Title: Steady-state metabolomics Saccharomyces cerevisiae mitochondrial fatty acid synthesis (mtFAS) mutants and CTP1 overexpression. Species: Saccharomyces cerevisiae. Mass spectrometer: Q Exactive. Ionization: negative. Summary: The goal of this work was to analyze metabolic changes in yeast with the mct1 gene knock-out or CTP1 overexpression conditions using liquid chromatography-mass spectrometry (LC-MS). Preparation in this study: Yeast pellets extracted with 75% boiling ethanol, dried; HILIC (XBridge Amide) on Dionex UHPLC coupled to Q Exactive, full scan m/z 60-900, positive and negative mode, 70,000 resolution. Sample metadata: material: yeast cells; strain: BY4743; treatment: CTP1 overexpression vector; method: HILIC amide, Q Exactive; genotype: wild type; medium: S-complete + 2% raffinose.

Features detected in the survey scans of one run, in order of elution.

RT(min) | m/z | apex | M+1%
13.00 | 843.158 | 3.3e6 | 34
13.00 | 128.040 | 2.7e6 | -
13.00 | 661.159 | 2.6e6 | -
13.01 | 725.229 | 1.6e7 | 28
13.01 | 402.011 | 4.6e6 | -
13.01 | 340.993 | 3.8e6 | -
13.01 | 347.098 | 2.5e6 | -
13.01 | 161.046 | 7.3e6 | -
13.02 | 125.025 | 7.8e6 | -
13.02 | 323.098 | 6.5e6 | -
13.02 | 97.030 | 2.9e6 | -
13.02 | 89.025 | 5.5e6 | -
13.02 | 85.030 | 5.0e6 | -
13.02 | 305.087 | 3.4e6 | -
13.03 | 505.988 | 4.0e6 | 12
13.03 | 223.056 | 2.3e6 | -
13.04 | 96.960 | 1.5e7 | -
13.04 | 120.013 | 2.9e6 | -
13.04 | 129.020 | 2.7e6 | -
13.05 | 258.038 | 2.7e6 | -
13.05 | 141.020 | 2.3e6 | -
13.05 | 134.047 | 6.5e6 | -
13.06 | 442.017 | 9.4e6 | 13
13.06 | 439.087 | 7.6e6 | 16
13.06 | 134.028 | 4.6e6 | -
13.06 | 482.961 | 2.8e6 | -
13.07 | 176.936 | 4.2e6 | -
13.07 | 192.023 | 3.6e6 | -
13.07 | 173.009 | 3.1e6 | -
13.07 | 87.009 | 4.1e6 | -
13.09 | 383.119 | 2.5e6 | -
13.10 | 503.147 | 2.4e6 | -
13.10 | 130.088 | 4.1e6 | -
13.16 | 85.030 | 3.3e6 | -
13.16 | 582.144 | 2.7e6 | 20
13.16 | 83.014 | 2.3e6 | -
13.18 | 196.895 | 4.5e6 | -
13.21 | 178.884 | 5.3e6 | -
13.21 | 130.088 | 3.7e6 | -
13.23 | 665.215 | 7.1e6 | 29
13.23 | 85.030 | 3.5e6 | -
13.24 | 101.025 | 9.4e6 | -
13.26 | 130.088 | 3.8e6 | -
13.27 | 85.030 | 3.5e6 | -
13.28 | 78.959 | 1.6e7 | -
13.29 | 130.088 | 3.5e6 | -
13.32 | 141.020 | 2.6e6 | -
13.32 | 230.126 | 2.2e6 | -
13.34 | 78.959 | 1.5e7 | -
13.36 | 78.959 | 1.4e7 | -
13.40 | 78.959 | 1.3e7 | -
13.43 | 96.970 | 1.4e7 | -
13.43 | 78.959 | 1.2e7 | -
13.46 | 78.959 | 1.2e7 | -
13.48 | 202.120 | 4.1e6 | -
13.50 | 78.959 | 1.1e7 | -
13.50 | 85.030 | 3.1e6 | -
13.53 | 78.959 | 1.1e7 | -
13.53 | 134.047 | 3.0e6 | -
13.55 | 134.047 | 3.0e6 | -
13.56 | 665.215 | 7.1e6 | -
13.61 | 469.204 | 2.2e6 | -
13.61 | 124.041 | 2.2e6 | -
13.62 | 96.960 | 7.9e6 | -
13.66 | 96.960 | 7.5e6 | -
13.68 | 78.959 | 9.2e6 | -
13.69 | 438.102 | 4.8e6 | -
13.72 | 96.960 | 6.9e6 | -
13.72 | 497.210 | 2.6e6 | 23
13.74 | 124.041 | 2.3e6 | -
13.75 | 134.047 | 3.1e6 | -
13.75 | 87.009 | 2.2e6 | -
13.76 | 85.030 | 2.7e6 | -
13.88 | 96.970 | 8.9e6 | -
13.90 | 469.204 | 3.6e6 | 24
13.93 | 762.206 | 3.5e6 | -
13.94 | 78.959 | 7.0e6 | -
13.94 | 665.234 | 5.5e6 | -
13.95 | 412.146 | 2.7e6 | 17
13.96 | 124.041 | 2.4e6 | -
13.98 | 96.970 | 8.2e6 | -
14.04 | 78.959 | 7.4e6 | -
14.04 | 96.960 | 5.5e6 | -
14.07 | 96.970 | 7.7e6 | -
14.11 | 96.960 | 5.4e6 | -
14.31 | 78.959 | 6.1e6 | -
14.39 | 96.970 | 6.5e6 | -
14.60 | 78.959 | 5.5e6 | -
14.62 | 111.020 | 3.0e6 | -
14.77 | 96.970 | 5.9e6 | -
14.79 | 116.929 | 2.5e6 | -
14.94 | 96.970 | 5.4e6 | -
14.98 | 96.970 | 5.7e6 | -
15.05 | 101.025 | 2.6e6 | -
15.07 | 96.970 | 5.8e6 | -
15.11 | 96.970 | 6.1e6 | -
15.14 | 78.959 | 5.4e6 | -
15.15 | 96.970 | 6.1e6 | -
15.22 | 78.959 | 5.5e6 | -
15.24 | 96.970 | 6.3e6 | -
15.26 | 78.959 | 5.6e6 | -
15.29 | 217.003 | 3.1e6 | -
15.29 | 78.959 | 5.5e6 | -
15.34 | 96.970 | 7.0e6 | -
15.37 | 96.970 | 8.0e6 | -
15.38 | 78.959 | 5.5e6 | -
15.39 | 307.151 | 1.3e7 | 13
15.40 | 154.062 | 3.7e6 | -
15.42 | 271.081 | 4.4e6 | -
15.43 | 217.119 | 2.8e6 | -
15.44 | 521.328 | 1.6e7 | 20
15.44 | 347.216 | 1.5e7 | 16
15.44 | 369.198 | 4.4e6 | 16
15.44 | 445.193 | 4.3e6 | -
15.44 | 385.172 | 2.9e6 | -
15.45 | 145.105 | 5.9e6 | -
15.46 | 174.102 | 4.7e6 | -
15.46 | 695.440 | 4.3e6 | -
15.47 | 145.092 | 6.7e6 | -
15.47 | 145.091 | 3.2e6 | -
15.48 | 145.092 | 7.1e6 | -
15.48 | 619.305 | 4.3e6 | 21
15.49 | 173.109 | 7.2e6 | 5
15.49 | 147.103 | 3.6e6 | -
15.51 | 173.094 | 4.6e6 | -
15.52 | 146.096 | 7.3e6 | -
15.58 | 145.094 | 7.1e6 | -
15.58 | 478.168 | 2.4e6 | -
15.58 | 145.093 | 7.6e6 | -
15.58 | 154.062 | 5.0e6 | -
15.58 | 241.002 | 2.4e6 | -
15.60 | 132.030 | 2.6e6 | -
15.64 | 111.009 | 3.1e6 | -
15.65 | 96.970 | 7.2e6 | -
15.66 | 75.009 | 3.2e6 | -
15.69 | 124.041 | 2.7e6 | -
15.70 | 145.094 | 2.8e6 | -
15.72 | 194.906 | 6.8e6 | -
15.72 | 175.061 | 4.8e6 | 6
15.72 | 116.929 | 4.7e6 | -
15.72 | 133.014 | 2.9e6 | -
15.72 | 146.046 | 2.7e6 | -
15.73 | 134.048 | 3.3e6 | 7
15.79 | 96.970 | 6.3e6 | -
15.82 | 75.009 | 3.4e6 | -
15.83 | 133.015 | 4.3e6 | -
15.87 | 128.036 | 1.2e7 | -
15.87 | 111.009 | 1.0e7 | 6
15.87 | 96.970 | 6.2e6 | -
15.87 | 130.088 | 2.4e6 | -
15.93 | 75.009 | 3.1e6 | -
15.94 | 96.970 | 5.6e6 | -
15.96 | 75.009 | 4.0e6 | -
15.96 | 98.025 | 2.6e6 | -
16.02 | 75.009 | 3.1e6 | -
16.03 | 96.970 | 5.3e6 | -
16.06 | 111.009 | 6.0e6 | -
16.07 | 116.929 | 2.6e6 | -
16.10 | 75.009 | 3.4e6 | -
16.13 | 96.970 | 4.9e6 | -
16.18 | 111.009 | 5.4e6 | -
16.18 | 96.970 | 5.0e6 | -
16.19 | 75.009 | 3.5e6 | -
16.22 | 96.970 | 4.7e6 | -
16.25 | 75.009 | 3.1e6 | -
16.29 | 191.020 | 1.3e7 | 7
16.29 | 111.009 | 6.5e6 | 6
16.29 | 194.906 | 4.1e6 | -
16.29 | 116.929 | 3.1e6 | -
16.29 | 134.895 | 2.6e6 | -
16.37 | 96.970 | 4.7e6 | -
16.39 | 194.906 | 4.0e6 | -
16.39 | 134.895 | 2.2e6 | -
16.40 | 191.020 | 1.2e7 | 7
16.40 | 111.009 | 6.0e6 | -
16.42 | 96.970 | 4.6e6 | -
16.42 | 116.929 | 3.0e6 | -
16.44 | 75.009 | 3.4e6 | -
16.45 | 98.025 | 2.3e6 | -
16.48 | 75.009 | 3.7e6 | -
16.49 | 111.009 | 5.0e6 | 6
16.49 | 194.906 | 3.8e6 | -
16.49 | 116.929 | 3.0e6 | -
16.49 | 96.970 | 4.8e6 | -
16.51 | 75.009 | 3.3e6 | -
16.54 | 75.009 | 3.4e6 | -
16.55 | 191.020 | 1.0e7 | -
16.55 | 78.959 | 3.2e6 | -
16.60 | 75.009 | 3.6e6 | -
16.63 | 98.025 | 2.3e6 | -
16.68 | 96.970 | 4.5e6 | -
16.76 | 191.020 | 1.1e7 | -
16.76 | 194.906 | 4.9e6 | -
16.76 | 116.929 | 3.5e6 | -
16.76 | 134.895 | 2.7e6 | -
16.78 | 75.009 | 3.3e6 | -
16.81 | 75.009 | 2.6e6 | -
16.88 | 78.959 | 4.5e6 | -
16.88 | 134.895 | 2.6e6 | -
16.91 | 75.009 | 3.1e6 | -
16.98 | 96.970 | 4.7e6 | -
17.01 | 191.020 | 1.1e7 | 6
17.01 | 134.895 | 2.4e6 | -
17.06 | 75.009 | 2.9e6 | -
17.10 | 101.025 | 2.2e6 | -
17.11 | 75.009 | 3.4e6 | 2
17.15 | 217.003 | 3.7e6 | 8
17.18 | 75.009 | 3.3e6 | -
17.26 | 75.009 | 3.7e6 | -
17.26 | 98.025 | 2.5e6 | -
17.36 | 191.020 | 1.2e7 | 6
17.36 | 111.009 | 5.4e6 | 6
17.36 | 194.906 | 5.4e6 | -
17.36 | 96.970 | 4.5e6 | -
17.36 | 134.895 | 2.4e6 | -
17.41 | 75.009 | 3.2e6 | -
17.43 | 191.020 | 9.9e6 | -
17.43 | 111.009 | 5.0e6 | -
17.43 | 96.970 | 4.5e6 | -
17.44 | 134.895 | 2.3e6 | -
17.46 | 96.970 | 4.2e6 | -
17.48 | 98.025 | 2.5e6 | -
17.50 | 96.970 | 4.6e6 | -
17.50 | 101.025 | 2.4e6 | -
17.51 | 78.959 | 2.9e6 | -
17.64 | 96.970 | 4.4e6 | -
17.66 | 194.906 | 4.9e6 | -
17.72 | 191.020 | 5.7e6 | 6
17.72 | 78.959 | 4.0e6 | -
17.76 | 191.020 | 6.2e6 | 7
17.76 | 194.906 | 5.5e6 | -
17.76 | 96.970 | 4.2e6 | -
17.76 | 217.003 | 3.8e6 | 6
17.76 | 116.929 | 3.4e6 | -
17.76 | 111.009 | 3.3e6 | 5
17.81 | 191.020 | 5.3e6 | 8
17.81 | 96.970 | 4.1e6 | -
17.81 | 78.959 | 3.5e6 | -
17.84 | 75.009 | 3.5e6 | -
17.84 | 191.020 | 6.1e6 | 6
17.84 | 134.895 | 2.5e6 | -
17.91 | 96.970 | 4.0e6 | -
17.97 | 96.970 | 3.8e6 | -
18.01 | 194.906 | 6.4e6 | -
18.01 | 96.970 | 4.0e6 | -
18.01 | 116.929 | 3.3e6 | -
18.01 | 134.895 | 2.2e6 | -
18.05 | 96.970 | 3.5e6 | -
18.20 | 194.906 | 5.6e6 | -
18.21 | 96.970 | 3.4e6 | -
18.24 | 75.009 | 3.9e6 | -
18.27 | 194.906 | 5.1e6 | -
18.28 | 116.929 | 2.8e6 | -
18.37 | 75.009 | 3.8e6 | -
18.37 | 96.970 | 2.6e6 | -
18.41 | 96.970 | 3.1e6 | -
18.46 | 96.970 | 3.1e6 | -
18.58 | 96.970 | 3.1e6 | -
18.60 | 96.970 | 3.1e6 | -
18.70 | 96.970 | 2.8e6 | -
18.73 | 78.959 | 2.6e6 | -
18.94 | 96.970 | 2.7e6 | -
18.99 | 96.970 | 2.5e6 | -
19.04 | 96.970 | 2.3e6 | -
19.07 | 96.970 | 2.4e6 | -
19.15 | 201.026 | 4.5e6 | -
19.17 | 96.970 | 2.4e6 | -
19.19 | 134.895 | 5.3e6 | 1
19.19 | 96.960 | 3.5e6 | -
19.25 | 78.959 | 2.4e6 | -
